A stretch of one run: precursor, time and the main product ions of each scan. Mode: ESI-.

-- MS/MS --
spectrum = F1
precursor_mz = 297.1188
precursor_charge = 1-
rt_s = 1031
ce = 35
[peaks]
251.0693(999)
253.1544(42)
279.2737(35)
237.0639(21)

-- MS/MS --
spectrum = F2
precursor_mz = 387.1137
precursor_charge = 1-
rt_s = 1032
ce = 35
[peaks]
342.1712(999)
341.1775(84)

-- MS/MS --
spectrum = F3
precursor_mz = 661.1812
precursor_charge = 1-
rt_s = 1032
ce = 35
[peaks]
629.3102(999)
471.2783(722)
585.3526(392)
601.2825(214)
643.3815(181)
513.2663(138)
619.3217(124)
567.2731(109)
411.2476(62)
453.2775(54)
569.2825(46)
611.4689(35)
493.0181(31)
495.1296(30)
319.0951(25)
615.2438(23)
549.3289(22)
403.3082(21)

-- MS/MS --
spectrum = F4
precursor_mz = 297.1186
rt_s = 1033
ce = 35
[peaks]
251.1679(999)
253.0827(43)

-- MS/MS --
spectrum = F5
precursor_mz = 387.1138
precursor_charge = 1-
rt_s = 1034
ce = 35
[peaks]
342.2311(999)
341.2424(94)

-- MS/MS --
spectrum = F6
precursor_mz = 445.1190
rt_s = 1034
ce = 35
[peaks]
269.0844(999)
399.1384(840)
341.2172(715)
426.9916(673)
381.8756(471)
311.0439(430)
380.9186(334)
347.1510(268)
355.4405(158)
383.1002(149)
401.2948(124)
354.3673(115)
319.1735(113)
372.9221(87)
303.3356(80)
262.8710(78)
364.9878(67)
425.0338(63)
272.2672(52)

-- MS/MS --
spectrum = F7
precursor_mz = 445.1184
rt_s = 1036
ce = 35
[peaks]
347.0195(999)
426.8468(573)
311.1176(549)
273.2379(536)
344.1423(332)
399.1022(317)
341.0849(303)
369.2258(278)
221.1293(267)
268.7542(249)
355.1323(219)
397.1127(171)
381.2189(165)
409.0135(147)
175.0990(139)
351.1392(107)
373.0857(96)
382.7134(93)
274.9254(74)
333.1531(65)
365.3364(61)
298.8920(57)

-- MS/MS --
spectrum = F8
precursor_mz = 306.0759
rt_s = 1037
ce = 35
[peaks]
272.1848(999)
254.1198(809)
288.1208(679)
132.9326(205)
133.8920(173)
179.0291(106)
159.8785(87)
143.0452(86)
128.0486(78)
210.2120(59)
177.0581(40)
242.2701(24)
197.0653(21)

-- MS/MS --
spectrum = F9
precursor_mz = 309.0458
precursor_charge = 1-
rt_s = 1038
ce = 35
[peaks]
132.9088(999)
175.0674(213)
291.0817(75)
114.9431(59)
254.1785(22)

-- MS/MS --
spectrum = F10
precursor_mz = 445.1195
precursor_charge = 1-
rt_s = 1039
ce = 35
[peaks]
341.0863(999)
311.2519(673)
268.8978(629)
399.4069(486)
347.0867(451)
132.9568(451)
427.2041(393)
227.1131(379)
409.1296(234)
426.4234(205)
385.0553(184)
273.0316(170)
307.1674(146)
264.9058(132)
383.0669(128)
295.2213(115)
151.1345(102)
184.9570(91)
255.1982(82)
251.1145(62)
355.2357(61)

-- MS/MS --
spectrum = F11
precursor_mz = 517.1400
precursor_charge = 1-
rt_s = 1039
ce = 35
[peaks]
343.2340(999)
341.8123(958)
191.0201(783)
462.2574(694)
456.0136(515)
384.1313(472)
175.0739(442)
296.1281(399)
500.0842(398)
458.8787(368)
254.1787(277)
473.8688(233)
389.1842(180)

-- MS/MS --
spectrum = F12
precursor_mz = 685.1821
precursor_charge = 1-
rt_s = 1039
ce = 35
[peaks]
668.1957(999)
667.3010(279)
582.3528(240)
522.1490(120)
625.6544(105)
626.3655(104)
344.0902(81)
345.1277(57)
343.1346(52)
303.1790(46)
322.3463(39)
521.1293(39)
540.1964(38)
363.0127(32)
528.4354(26)
489.2587(25)
581.2950(21)

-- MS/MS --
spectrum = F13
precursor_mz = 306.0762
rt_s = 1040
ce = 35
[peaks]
272.1754(999)
254.1476(798)
288.1640(629)
132.9352(185)
134.0191(144)
177.0489(107)
143.0590(95)
159.9387(84)
179.0532(64)
128.0338(55)
210.1046(32)

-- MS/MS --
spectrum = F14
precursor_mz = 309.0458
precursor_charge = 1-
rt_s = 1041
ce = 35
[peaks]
132.9101(999)
175.0685(159)
291.0037(46)
114.9731(41)

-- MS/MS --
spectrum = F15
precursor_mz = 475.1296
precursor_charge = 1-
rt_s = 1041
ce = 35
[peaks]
341.9805(999)
378.0169(945)
389.1207(738)
457.7789(697)
429.9254(592)
283.8012(575)
133.9668(463)
347.0229(438)
341.0641(414)
300.0286(349)
348.1542(348)
458.4429(326)
258.8519(320)
303.1380(307)
413.6501(283)
295.8192(212)
291.1307(208)
305.1623(183)
388.1900(176)
431.5113(163)
400.1253(147)
432.4234(143)

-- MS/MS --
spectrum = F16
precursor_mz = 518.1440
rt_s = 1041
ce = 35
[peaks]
490.0353(999)
176.1031(606)
345.9468(405)
200.0331(353)
175.1740(333)
420.3053(184)
376.2284(126)

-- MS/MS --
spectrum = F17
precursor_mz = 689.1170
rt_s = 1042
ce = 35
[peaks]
554.7886(999)
670.2009(914)
347.0418(664)
584.9736(316)
611.6572(273)
344.9121(235)
496.9999(223)
443.1060(202)
671.3030(179)
600.9588(160)
513.0134(157)
642.7723(134)
287.1559(122)
522.8138(110)

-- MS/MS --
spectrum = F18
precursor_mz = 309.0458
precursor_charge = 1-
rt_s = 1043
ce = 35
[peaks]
133.0230(999)
175.0403(158)
114.9320(49)
291.1417(34)

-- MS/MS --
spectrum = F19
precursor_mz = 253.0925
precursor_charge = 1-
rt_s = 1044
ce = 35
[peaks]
236.0349(999)
208.1360(999)
210.0588(364)
145.9398(115)
153.9734(113)
128.1639(86)
211.8730(62)
206.8913(53)
134.1198(48)

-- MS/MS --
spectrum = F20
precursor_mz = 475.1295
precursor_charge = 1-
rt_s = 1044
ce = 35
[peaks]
389.1506(999)
458.0155(793)
285.2542(509)
403.0305(398)
434.4240(398)
342.0777(383)
429.3894(350)
385.8391(313)
438.9662(269)
360.2192(257)
405.2537(237)
314.2474(231)
330.9821(217)
134.1376(187)
254.2619(179)
430.0671(171)
340.8599(154)
403.7630(152)
309.2522(152)
400.8696(142)
372.1512(127)
432.0317(123)

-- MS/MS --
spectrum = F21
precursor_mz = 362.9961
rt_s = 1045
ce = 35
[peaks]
190.9952(999)
302.9427(607)
345.0637(91)
132.9125(73)
110.9391(29)
259.0181(28)

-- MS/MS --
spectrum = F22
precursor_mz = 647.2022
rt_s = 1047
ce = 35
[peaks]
605.3914(999)
587.3992(930)
615.2173(370)
415.4009(291)
265.0492(245)
397.3282(209)
629.4665(106)
529.3694(77)
457.2869(64)
283.2629(59)
554.9467(51)
305.0414(46)
263.1037(44)
380.8564(44)
539.6858(37)
575.9855(34)
537.3719(34)
203.1199(29)
351.0092(27)
573.3071(24)
470.9554(24)
627.2442(24)

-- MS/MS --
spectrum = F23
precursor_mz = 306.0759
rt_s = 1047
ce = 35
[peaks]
272.1550(999)
254.0510(986)
288.1909(588)
134.0181(194)
132.9296(129)
127.9976(100)
143.0515(95)
159.9431(86)
179.0681(84)
210.0055(52)
177.0017(49)

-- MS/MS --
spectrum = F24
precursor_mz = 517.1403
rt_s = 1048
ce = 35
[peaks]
382.8749(999)
174.8563(797)
341.2179(763)
340.4153(549)
499.2390(518)
344.1693(393)
486.6878(303)
319.0413(226)
345.1065(220)

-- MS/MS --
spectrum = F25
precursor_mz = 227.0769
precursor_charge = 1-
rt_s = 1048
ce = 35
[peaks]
180.9990(999)

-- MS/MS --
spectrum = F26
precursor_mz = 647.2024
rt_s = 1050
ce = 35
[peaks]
605.3767(999)
587.2647(663)
615.2208(486)
415.2181(394)
265.2621(233)
471.0580(192)
397.2214(191)
529.3293(113)
586.6535(93)
379.0108(88)
629.2575(79)
573.4244(71)
555.3517(64)
283.1297(59)
304.9293(45)
202.8266(34)
563.1652(33)
597.0593(33)
537.2471(30)
350.8987(30)
317.1020(30)
457.3797(28)

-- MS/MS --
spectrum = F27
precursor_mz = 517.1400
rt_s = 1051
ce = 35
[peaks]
175.0178(999)
401.1625(396)
485.1417(230)
473.6551(170)
337.3830(158)
345.1805(154)
453.1758(116)
498.8681(81)
396.9589(37)
383.1182(34)

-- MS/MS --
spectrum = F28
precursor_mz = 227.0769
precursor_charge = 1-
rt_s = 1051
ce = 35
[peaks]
180.9879(999)

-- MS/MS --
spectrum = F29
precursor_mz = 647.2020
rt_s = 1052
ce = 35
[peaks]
605.2814(999)
587.3355(672)
615.2775(451)
415.1990(326)
397.2678(251)
586.6316(186)
265.1180(172)
573.1842(146)
283.1571(120)
379.1837(112)
529.2695(111)
555.4128(110)
470.9319(103)
629.0944(99)
305.0398(94)
537.4828(84)
515.4567(58)
511.4379(53)
602.6765(50)
513.2864(43)
467.2200(35)
571.2494(34)

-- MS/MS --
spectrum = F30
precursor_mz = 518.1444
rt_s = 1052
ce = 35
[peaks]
344.1062(999)
473.9369(969)
471.8248(878)
176.1353(699)
457.9053(669)
346.0547(320)
500.4826(240)
342.1255(189)
359.8522(137)

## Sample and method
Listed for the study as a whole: Petroselinum crispum, blank sample
Mass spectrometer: LTQ-FT (Thermo Fisher Scientific)
This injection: treatment: cultivation shelf grown; cultivar: Paramount; tissue: shoot
Title: LC-MS analysis of parsley
Accession: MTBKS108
